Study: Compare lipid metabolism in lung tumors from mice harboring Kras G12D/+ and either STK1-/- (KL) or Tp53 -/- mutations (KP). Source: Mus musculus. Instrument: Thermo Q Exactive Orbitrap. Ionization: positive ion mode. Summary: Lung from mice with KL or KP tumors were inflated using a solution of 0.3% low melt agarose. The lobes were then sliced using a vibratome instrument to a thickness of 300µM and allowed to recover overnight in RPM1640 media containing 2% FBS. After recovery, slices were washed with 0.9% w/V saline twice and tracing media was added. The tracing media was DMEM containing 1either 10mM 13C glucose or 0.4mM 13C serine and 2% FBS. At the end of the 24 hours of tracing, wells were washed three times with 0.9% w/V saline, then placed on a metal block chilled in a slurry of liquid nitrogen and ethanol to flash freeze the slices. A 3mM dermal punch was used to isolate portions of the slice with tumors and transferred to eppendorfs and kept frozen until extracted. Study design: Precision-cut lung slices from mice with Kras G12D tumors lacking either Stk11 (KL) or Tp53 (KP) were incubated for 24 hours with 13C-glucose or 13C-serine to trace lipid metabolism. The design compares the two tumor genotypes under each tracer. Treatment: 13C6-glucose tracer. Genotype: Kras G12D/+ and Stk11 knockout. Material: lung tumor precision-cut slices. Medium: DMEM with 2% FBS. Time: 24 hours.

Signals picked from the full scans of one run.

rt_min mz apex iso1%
10.77 804.539 2.0e6 -
10.77 713.543 1.4e6 45
10.77 1678.041 1.3e6 96
10.77 634.539 9.1e5 -
10.78 1654.042 1.8e6 95
10.78 638.553 1.5e6 -
10.78 711.536 1.2e6 68
10.78 665.432 9.9e5 -
10.78 832.609 9.7e5 -
10.78 828.595 9.3e5 53
10.78 906.820 8.9e5 -
10.78 709.529 8.7e5 -
10.79 801.536 5.7e6 42
10.79 1590.025 5.4e6 95
10.79 817.497 3.9e6 52
10.79 512.467 3.9e6 32
10.79 647.421 3.1e6 52
10.79 537.487 3.1e6 34
10.79 1630.041 2.4e6 109
10.79 811.521 2.0e6 -
10.79 640.559 1.6e6 27
10.79 927.578 1.5e6 -
10.79 636.546 1.3e6 65
10.79 639.556 1.1e6 -
10.80 1606.041 2.8e6 151
10.80 909.548 1.8e6 -
10.80 1468.011 1.5e6 94
10.80 1550.053 1.3e6 -
10.80 1564.007 1.3e6 84
10.81 1566.025 5.0e6 -
10.81 1559.051 3.7e6 -
10.81 708.553 1.6e6 -
10.81 1582.040 1.3e6 133
10.81 735.573 1.3e6 62
10.81 687.542 1.2e6 41
10.81 1555.020 1.1e6 -
10.81 725.542 7.8e6 35
10.81 750.525 5.3e6 26
10.81 590.553 4.4e6 -
10.81 592.560 3.9e6 26
10.81 588.546 3.7e6 50
10.81 1548.045 3.4e6 -
10.81 926.574 2.9e6 -
10.81 800.580 2.9e6 50
10.81 586.539 2.9e6 56
10.81 763.570 1.4e6 -
10.81 826.558 8.9e5 -
10.82 784.610 1.4e6 -
10.82 585.537 1.1e6 -
10.82 778.590 9.0e5 -
10.83 1511.052 5.9e6 99
10.83 1567.028 5.1e6 51
10.83 1535.051 3.9e6 74
10.83 1560.053 3.5e6 55
10.83 1516.008 2.5e6 101
10.83 792.556 1.8e6 -
10.83 584.532 1.8e6 -
10.83 780.596 1.5e6 59
10.83 1635.067 1.3e6 -
10.83 1531.019 1.1e6 79
10.83 910.551 9.4e5 -
10.84 753.536 9.5e6 36
10.84 1500.046 5.5e6 75
10.84 777.536 4.3e6 38
10.84 1549.049 2.2e6 -
10.84 591.556 1.7e6 -
10.84 1656.055 1.4e6 -
10.84 1473.015 1.3e6 96
10.84 737.582 1.1e6 -
10.84 1556.024 1.1e6 63
10.84 801.552 1.0e6 82
10.84 1449.016 1.0e6 113
10.84 807.568 9.6e5 -
10.84 1510.079 9.3e5 -
10.85 794.563 6.8e6 39
10.85 769.498 6.6e6 45
10.85 798.563 3.9e6 40
10.85 1632.055 3.7e6 76
10.85 1524.047 3.5e6 72
10.85 782.603 1.8e6 48
10.85 729.504 1.7e6 70
10.85 809.542 1.6e6 -
10.85 1540.006 1.3e6 87
10.85 594.567 1.3e6 -
10.85 785.472 9.6e5 -
10.86 806.565 1.1e6 -
10.86 1636.070 1.0e6 79
10.86 775.640 9.4e5 -
10.86 808.584 8.9e5 -
10.87 1354.973 1.4e6 113
10.87 1657.058 1.2e6 -
10.87 768.517 1.1e6 46
10.87 828.537 1.1e6 -
10.87 905.584 6.3e6 41
10.87 1527.048 1.4e6 100
10.87 788.675 8.9e5 -
10.88 968.769 4.9e6 -
10.88 791.574 4.3e6 -
10.88 793.498 2.6e6 52
10.88 753.573 1.4e6 -
10.88 615.488 1.2e6 63
10.88 706.537 1.0e6 -
10.89 750.563 8.1e6 37
10.89 885.579 6.5e6 -
10.89 611.474 5.8e6 58
10.89 875.788 5.6e6 -
10.89 792.578 3.6e6 -
10.89 897.620 3.5e6 49
10.89 761.515 3.4e6 26
10.89 895.613 3.1e6 64
10.89 784.584 2.6e6 46
10.89 510.487 2.6e6 -
10.89 893.605 2.3e6 62
10.89 901.633 2.3e6 43
10.89 614.484 1.9e6 -
10.89 790.571 1.8e6 -
10.89 538.482 1.7e6 34
10.89 900.630 1.7e6 -
10.89 760.584 1.6e6 -
10.89 888.588 1.6e6 -
10.89 905.646 1.2e6 71
10.89 808.540 1.1e6 -
10.89 890.595 9.7e5 -
10.90 888.558 4.9e6 49
10.90 882.569 2.5e6 55
10.90 879.802 2.2e6 -
10.90 613.481 2.2e6 -
10.90 785.542 1.9e6 32
10.90 862.625 1.5e6 63
10.90 761.543 1.2e6 -
10.90 909.660 1.1e6 52
10.90 826.595 9.7e5 -
10.90 652.527 9.0e5 -
10.91 1244.785 1.0e6 73
10.91 916.600 8.8e5 73
10.92 899.626 3.3e6 -
10.92 787.521 1.5e6 -
10.93 874.785 8.6e6 -
10.93 760.511 6.5e6 -
10.93 796.548 4.6e6 48
10.93 800.521 3.5e6 49
10.93 892.601 2.4e6 -
10.93 882.781 1.3e6 -
10.93 911.667 1.1e6 -
10.93 891.600 1.1e6 -
10.94 649.518 9.1e6 44
10.94 838.558 7.9e6 52
10.94 931.793 3.2e6 -
10.94 821.533 3.1e6 54
10.94 1024.677 1.3e6 76
10.94 566.513 1.2e6 41
10.94 568.534 6.9e6 40
10.94 752.543 2.5e6 -
10.94 974.817 2.4e6 81
10.94 1545.044 1.9e6 -
10.94 735.516 1.7e6 41
10.94 856.775 1.3e6 70
10.94 566.417 1.1e6 -
10.94 1209.745 1.0e6 -
10.94 637.490 1.0e6 -
10.95 634.480 7.7e6 31
10.95 971.779 7.7e6 -
10.95 668.633 7.5e6 49
10.95 897.763 6.9e6 50
10.95 878.798 6.3e6 -
10.95 878.574 5.3e6 -
10.95 894.754 4.7e6 56
10.95 776.522 3.9e6 48
10.95 848.751 3.6e6 35
10.95 712.644 3.3e6 48
10.95 757.574 2.0e6 35
10.95 683.569 1.9e6 48
10.95 970.778 1.6e6 -
10.95 824.580 1.6e6 45
10.95 681.562 1.4e6 -
10.95 679.556 1.1e6 -
10.95 779.532 1.1e6 -
10.95 715.550 8.8e5 57
10.96 844.738 5.3e6 -
10.96 880.774 5.2e6 -
10.96 930.790 4.7e6 -
10.96 714.505 3.6e6 40
10.96 819.514 2.9e6 44
10.96 734.569 1.8e6 -
10.96 687.583 1.7e6 42
10.96 932.797 1.3e6 -
10.96 863.555 1.2e6 -
10.96 898.786 1.2e6 -
10.97 820.578 5.3e6 40
10.97 803.552 2.5e6 48
10.97 1570.056 2.5e6 108
10.97 864.557 2.5e6 46
10.97 796.577 2.2e6 -
10.97 1546.054 2.1e6 74
10.97 753.543 1.6e6 47
10.97 1594.057 1.5e6 88
10.97 933.799 1.5e6 59
10.97 679.706 1.3e6 56
10.97 990.957 1.3e6 69
10.98 713.510 4.1e6 -
10.98 690.506 2.8e6 42
10.98 834.527 2.5e6 -
10.98 749.532 2.4e6 59
10.98 705.553 2.4e6 44
10.98 779.551 1.7e6 -
10.98 830.553 9.6e5 -
10.98 801.582 8.8e5 -
10.99 800.604 3.7e6 -
10.99 512.503 1.1e6 -
10.99 1658.064 9.6e5 86
10.99 811.558 9.2e5 -
11.00 809.635 4.3e6 31
11.00 1475.030 2.7e6 124
11.00 914.573 1.2e6 -
11.00 1454.043 1.2e6 -
11.00 1642.077 1.1e6 49
11.01 886.580 5.7e6 58
11.01 1451.030 3.2e6 88
11.01 751.558 2.3e6 -
11.01 788.564 2.3e6 -
11.01 928.590 1.3e6 -
11.01 776.541 9.2e5 -
11.01 793.582 7.8e6 58
11.01 801.608 7.7e6 60
11.01 805.621 7.7e6 54
11.01 797.595 6.7e6 60
11.01 789.568 3.5e6 -
11.01 787.561 2.4e6 -
11.01 786.557 1.7e6 -
11.01 1425.016 1.3e6 72
11.01 911.564 1.1e6 -
11.02 705.596 8.6e6 31
11.02 1356.005 7.2e6 70
11.02 783.547 7.0e6 49
11.02 700.488 5.6e6 38
11.02 755.532 4.3e6 40
11.02 792.580 4.1e6 -
11.02 613.518 3.6e6 -
11.02 891.535 1.4e6 58
11.02 1371.056 1.3e6 57
11.02 1367.042 1.2e6 91
11.02 1458.037 1.0e6 85
11.03 731.532 5.0e6 46
11.03 873.547 1.8e6 63
11.03 616.528 1.3e6 49
11.05 855.652 3.5e6 43
11.05 561.524 1.4e6 -
11.05 867.535 1.2e6 59
11.06 820.548 3.0e6 -
11.06 821.552 2.7e6 -
11.06 862.580 1.8e6 42
11.06 696.474 1.8e6 53
11.06 614.522 1.6e6 -
11.07 1401.016 4.1e6 78
11.07 651.534 2.6e6 -
11.07 749.551 2.0e6 -
11.07 758.603 1.9e6 -
11.07 1446.026 1.9e6 97
11.07 558.526 1.6e6 -
11.07 756.596 1.4e6 60
11.07 1407.035 1.1e6 -
11.07 670.640 1.1e6 -
11.07 825.647 9.6e5 69
11.07 573.577 9.3e5 -
11.07 755.594 8.7e5 -
11.08 746.563 9.1e6 32
11.08 566.553 7.0e6 43
11.08 568.560 5.5e6 35
11.08 562.540 3.4e6 -
11.08 565.550 3.3e6 -
11.08 578.593 3.1e6 52
11.08 729.537 3.0e6 62
11.08 576.587 2.9e6 51
11.08 580.600 2.8e6 32
11.08 745.498 2.7e6 -
11.08 561.536 2.5e6 -
11.08 1081.699 2.3e6 55
11.08 574.580 2.2e6 54
11.08 826.558 1.5e6 -
11.08 760.609 1.4e6 -
11.08 741.576 1.2e6 -
11.08 776.552 1.1e6 -
11.08 752.582 1.1e6 -
11.08 1066.707 1.0e6 -
11.08 745.560 9.7e5 -
11.08 564.546 5.5e6 -
11.08 772.548 3.7e6 40
11.08 563.543 3.0e6 -
11.08 560.533 2.6e6 -
11.08 779.589 1.9e6 47
11.08 649.401 1.6e6 49
11.08 637.518 1.5e6 52
11.08 572.573 1.4e6 -
11.08 618.226 1.2e6 -
11.08 559.530 1.2e6 -
11.08 739.571 9.0e5 -
11.09 805.536 5.8e6 -
11.09 570.567 3.5e6 28
11.09 787.528 3.5e6 30
11.09 786.528 3.5e6 -
11.09 739.526 3.4e6 -
11.09 823.547 3.4e6 50
11.09 840.557 3.1e6 53
11.09 757.537 3.1e6 47
11.09 787.616 2.0e6 -
11.09 582.607 1.7e6 -
11.09 797.650 1.5e6 68
11.09 536.277 1.2e6 -
11.09 719.531 9.8e5 -
11.09 554.288 9.0e5 -
11.10 854.575 8.5e6 50
11.10 810.527 4.9e6 53
11.10 776.579 4.1e6 43
11.10 612.592 3.3e6 45
11.10 840.575 3.2e6 54
11.10 789.623 3.0e6 68
11.10 857.584 2.7e6 46
11.10 775.547 2.2e6 -
11.10 793.636 2.1e6 47
11.10 788.619 1.8e6 -
11.10 1065.704 1.7e6 -
11.10 785.609 1.5e6 -
11.10 635.539 1.4e6 41
11.10 786.613 1.3e6 -
11.10 746.501 1.2e6 -
11.10 895.569 1.1e6 64
11.10 1560.056 1.1e6 87
11.10 607.508 9.4e5 -
11.10 733.538 9.3e5 -
11.11 854.553 6.7e6 54
11.11 802.537 4.9e6 44
11.11 793.548 3.4e6 61
11.11 778.558 2.6e6 38
11.11 723.539 2.2e6 38
11.11 799.548 1.9e6 52
11.11 799.657 1.8e6 55
11.11 1033.734 1.6e6 60
11.11 803.670 1.5e6 47
11.11 709.608 1.4e6 -
11.11 784.606 9.9e5 -
11.11 592.528 9.9e5 -
11.11 857.564 9.8e5 -
11.12 736.584 8.8e6 42
11.12 589.518 6.6e6 45
11.12 711.592 2.0e6 53
11.12 802.559 1.9e6 -
11.12 709.584 1.5e6 -
11.12 657.234 9.4e5 -
11.13 816.574 3.6e6 55
11.13 761.532 1.7e6 -
11.13 792.543 1.6e6 -
11.13 852.574 1.3e6 56
11.13 512.277 1.1e6 -
11.13 570.310 9.0e5 -
11.14 769.548 3.5e6 54
11.14 1229.772 2.4e6 53
11.14 659.511 2.0e6 -
11.14 715.605 1.5e6 -
11.14 750.561 1.2e6 -
11.14 583.508 9.4e5 -
11.14 820.600 9.4e5 -
11.14 790.538 8.7e5 -
11.15 1450.083 2.7e6 64
11.15 1024.677 1.8e6 84
11.15 1427.032 1.7e6 107
11.15 1472.044 1.4e6 116
11.15 1620.093 1.4e6 77
11.15 1586.072 1.2e6 84
11.15 546.309 9.2e5 -
11.15 808.583 8.7e5 -
11.15 582.535 8.7e6 -
11.15 716.521 4.8e6 -
11.15 724.589 1.5e6 -
11.16 755.553 7.0e6 -
11.16 590.562 5.0e6 61
11.16 596.582 3.6e6 33
11.16 768.545 1.8e6 -
11.16 587.552 1.5e6 -
11.16 585.545 1.3e6 -
11.16 1507.086 1.2e6 -
11.16 788.633 9.3e5 -
11.16 778.596 9.1e5 -
11.17 592.568 6.6e6 47
11.17 1504.077 6.2e6 66
11.17 784.584 2.3e6 46
11.17 728.601 2.2e6 -
11.17 1527.063 1.0e6 115
11.18 711.544 8.8e6 -
11.18 1408.036 7.6e6 77
11.18 594.575 6.3e6 34
11.18 809.563 4.9e6 -
11.18 1515.082 4.4e6 74
11.18 1459.067 3.8e6 88
11.18 679.448 2.7e6 55
11.18 589.558 2.7e6 -
11.18 725.591 2.5e6 69
11.18 784.618 1.9e6 60
11.18 586.548 1.8e6 -
11.18 782.611 1.7e6 -
11.18 769.597 1.2e6 -
